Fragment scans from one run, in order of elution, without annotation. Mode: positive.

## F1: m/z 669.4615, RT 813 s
**strong (>40%)** 669.452
**medium (10-40%)** 135.002; 203.047; 226.951; 257.205; 285.240; 469.297; 498.272; 596.850; 666.633

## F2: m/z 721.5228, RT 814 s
**strong (>40%)** 685.435
**medium (10-40%)** 495.267; 577.521; 663.457; 721.526
**weak (<10%)** 542.492; 578.551; 665.474; 685.546; 718.583

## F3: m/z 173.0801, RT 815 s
**strong (>40%)** 173.077
**medium (10-40%)** 145.080
**weak (<10%)** 107.970; 118.969; 151.981; 159.097; 160.097

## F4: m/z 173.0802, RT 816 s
**strong (>40%)** 173.078
**medium (10-40%)** 129.062; 147.095
**weak (<10%)** 134.091; 135.104; 156.081; 159.092; 160.103

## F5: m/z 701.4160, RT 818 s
**strong (>40%)** 184.072; 563.540
**medium (10-40%)** 148.959; 173.072; 237.033; 294.863; 430.914; 564.541; 566.894
**weak (<10%)** 563.651

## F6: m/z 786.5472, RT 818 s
**strong (>40%)** 122.097; 184.073
**medium (10-40%)** 123.096; 124.087; 226.945; 552.340; 651.906; 664.441; 784.575; 786.555

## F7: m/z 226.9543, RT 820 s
**strong (>40%)** 114.126; 116.970; 143.958; 184.206; 185.200; 210.112
**medium (10-40%)** 97.101; 115.964; 168.074; 186.976

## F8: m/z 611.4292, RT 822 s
**strong (>40%)** 611.423
**medium (10-40%)** 158.966; 200.946; 201.954; 270.978; 306.977; 449.319; 587.962; 609.332; 609.458

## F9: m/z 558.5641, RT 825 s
**strong (>40%)** 558.556
**medium (10-40%)** 100.117; 135.004; 158.961; 179.172; 226.948; 270.976; 270.995; 352.895; 523.376

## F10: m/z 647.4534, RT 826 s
**strong (>40%)** 647.449
**medium (10-40%)** 359.223; 489.348; 632.632; 645.442
**weak (<10%)** 109.108; 340.195; 360.222; 467.381; 561.509

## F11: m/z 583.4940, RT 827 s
**strong (>40%)** 583.494
**medium (10-40%)** 158.961; 197.077; 200.948; 293.191; 330.201; 365.134; 404.921; 444.938; 536.570

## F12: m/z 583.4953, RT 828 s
**strong (>40%)** 583.493
**medium (10-40%)** 201.087; 223.163; 264.258; 361.284; 362.917; 419.153; 536.576; 559.370; 581.369

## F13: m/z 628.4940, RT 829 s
**strong (>40%)** 560.499; 561.502
**medium (10-40%)** 150.127; 562.510
**weak (<10%)** 226.957; 227.810; 325.213; 563.480; 625.435; 626.436

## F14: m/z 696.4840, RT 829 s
**strong (>40%)** 560.501
**medium (10-40%)** 561.507; 562.515; 694.409
**weak (<10%)** 411.172; 472.923; 528.245; 653.014; 693.468; 696.483

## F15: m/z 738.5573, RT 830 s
**strong (>40%)** 261.132; 735.507; 736.532
**medium (10-40%)** 150.122; 151.131; 217.098; 265.969; 353.373; 455.295; 653.507

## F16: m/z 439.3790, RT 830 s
**strong (>40%)** 107.970; 152.104; 216.919; 217.081; 236.987; 243.930; 257.150; 372.161; 424.409; 437.328

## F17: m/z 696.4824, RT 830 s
**strong (>40%)** 560.501; 561.503
**medium (10-40%)** 226.956; 232.921; 312.303; 562.510; 632.059; 693.441; 693.477; 696.473

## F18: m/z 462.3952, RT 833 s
**strong (>40%)** 462.394
**medium (10-40%)** 135.003; 270.976; 446.429; 459.380
**weak (<10%)** 200.955; 215.088; 258.937; 379.108; 420.343

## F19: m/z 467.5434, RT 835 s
**strong (>40%)** 129.991; 467.540
**medium (10-40%)** 111.077; 226.955; 247.120; 260.946; 265.962; 299.123; 464.487; 465.371

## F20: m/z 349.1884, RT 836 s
**strong (>40%)** 134.015; 175.950; 184.067; 260.885; 268.102; 281.165; 333.133; 347.154
**medium (10-40%)** 346.820

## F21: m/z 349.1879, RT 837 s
**strong (>40%)** 129.984; 150.127; 171.012; 198.953; 280.995; 282.957; 307.189; 315.204; 347.182; 347.253

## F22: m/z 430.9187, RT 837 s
**strong (>40%)** 158.963; 226.952
**medium (10-40%)** 203.143; 346.916; 428.309; 429.223; 429.300; 429.330
**weak (<10%)** 189.167; 364.997

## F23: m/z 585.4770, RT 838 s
**strong (>40%)** 150.127; 226.952; 243.940; 538.596; 552.293; 583.481
**medium (10-40%)** 367.170; 379.916; 383.129; 516.324

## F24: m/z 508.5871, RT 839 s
**strong (>40%)** 508.583
**medium (10-40%)** 226.958; 243.943; 318.015
**weak (<10%)** 204.089; 239.094; 252.060; 256.300; 465.374; 506.505

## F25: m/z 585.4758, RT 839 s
**strong (>40%)** 585.475
**medium (10-40%)** 135.012; 136.108; 195.039; 226.953; 265.963; 391.101; 583.450
**weak (<10%)** 151.129; 323.194

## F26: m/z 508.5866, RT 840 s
**strong (>40%)** 508.581
**medium (10-40%)** 226.953; 465.382; 506.563
**weak (<10%)** 150.135; 311.994; 336.936; 440.316; 441.979; 467.383

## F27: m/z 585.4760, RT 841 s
**strong (>40%)** 585.467
**medium (10-40%)** 158.966; 178.901; 258.195; 270.981; 283.272; 303.198; 319.281; 483.972; 515.886

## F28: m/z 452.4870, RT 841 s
**strong (>40%)** 452.482
**medium (10-40%)** 188.082; 191.931; 228.230; 315.006; 450.337
**weak (<10%)** 200.202; 214.251; 256.265; 353.250

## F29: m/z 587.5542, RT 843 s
**strong (>40%)** 587.546
**medium (10-40%)** 129.986; 173.082; 201.954; 247.014; 271.007; 383.979; 413.088; 469.929; 585.473

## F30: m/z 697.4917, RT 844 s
**strong (>40%)** 697.487
**medium (10-40%)** 441.252
**weak (<10%)** 226.957; 311.290; 469.273; 497.305; 524.332; 537.479; 560.503; 675.453

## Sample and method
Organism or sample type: Actinomyces meyeri
Acquired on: maXis
Material: biofilm extract
Title: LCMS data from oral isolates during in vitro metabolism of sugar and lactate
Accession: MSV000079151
